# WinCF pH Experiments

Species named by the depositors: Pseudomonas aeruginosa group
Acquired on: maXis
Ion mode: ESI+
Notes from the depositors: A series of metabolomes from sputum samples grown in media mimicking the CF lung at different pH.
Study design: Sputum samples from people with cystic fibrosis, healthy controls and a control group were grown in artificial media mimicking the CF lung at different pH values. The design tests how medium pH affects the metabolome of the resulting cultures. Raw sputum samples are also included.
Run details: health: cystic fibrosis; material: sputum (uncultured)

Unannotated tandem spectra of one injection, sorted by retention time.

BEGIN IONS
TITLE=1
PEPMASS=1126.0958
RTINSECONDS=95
144.0795 9
146.0602 11
188.0695 35
188.1000 10
189.0740 15
205.0961 100
206.0979 15
206.1491 11
207.0090 10
227.0862 9
END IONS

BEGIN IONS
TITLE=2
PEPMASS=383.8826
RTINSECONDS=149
110.0717 56
129.1019 100
141.1011 41
153.0674 30
156.0786 33
173.0911 55
173.1314 31
212.1377 30
244.1623 51
253.1290 59
END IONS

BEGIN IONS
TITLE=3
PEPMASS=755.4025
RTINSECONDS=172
230.1121 94
327.1995 29
343.1956 64
385.2117 27
398.2361 43
413.2094 35
415.2648 36
498.2981 50
526.2981 100
755.4016 39
END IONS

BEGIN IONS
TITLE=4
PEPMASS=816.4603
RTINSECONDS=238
315.1656 56
371.2169 36
428.2480 81
501.2381 50
517.2975 55
568.3211 34
596.3198 43
614.3265 57
615.3175 44
816.4563 100
END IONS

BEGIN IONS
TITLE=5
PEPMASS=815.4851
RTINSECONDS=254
228.1316 63
341.2162 100
344.1799 34
457.2595 36
475.2721 29
553.2942 62
571.3105 62
572.3131 40
684.3940 25
685.3956 24
END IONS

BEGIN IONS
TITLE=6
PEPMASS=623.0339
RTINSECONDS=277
148.0628 22
171.1110 32
187.1422 22
288.1499 23
333.2016 21
466.3031 43
480.2618 22
504.2559 35
571.3126 25
623.0273 100
END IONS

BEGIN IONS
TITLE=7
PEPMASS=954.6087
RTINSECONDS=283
150.0648 6
269.1269 6
412.2836 8
449.3068 10
467.3210 7
468.3276 8
488.2971 100
488.4403 8
489.3022 44
703.7493 6
END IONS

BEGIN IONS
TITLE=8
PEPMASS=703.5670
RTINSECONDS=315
130.0674 13
184.0732 100
210.1095 12
269.2443 13
288.2869 67
339.2863 26
437.1920 16
456.8181 12
537.1365 11
596.9797 17
END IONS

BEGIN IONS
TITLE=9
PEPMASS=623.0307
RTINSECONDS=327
208.1117 44
217.1019 44
284.1150 44
361.3063 53
363.2901 62
437.2025 96
449.0046 53
471.0232 51
620.6136 47
623.0253 100
END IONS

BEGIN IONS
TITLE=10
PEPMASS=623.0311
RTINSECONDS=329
157.0772 28
197.1259 27
361.2709 42
361.3115 29
364.2858 40
367.9714 28
457.0727 30
464.7198 28
503.1713 27
623.0302 100
END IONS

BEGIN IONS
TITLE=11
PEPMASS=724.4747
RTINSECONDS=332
159.0919 4
184.0739 4
288.2854 7
289.2041 5
310.2675 11
358.6783 4
437.1928 100
438.1976 36
439.1954 6
493.2431 4
END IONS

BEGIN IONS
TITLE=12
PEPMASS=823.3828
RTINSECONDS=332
390.1752 20
405.1651 16
437.1938 100
437.2751 14
438.2034 38
439.1990 25
442.1244 13
490.9414 14
517.1126 13
649.2936 13
END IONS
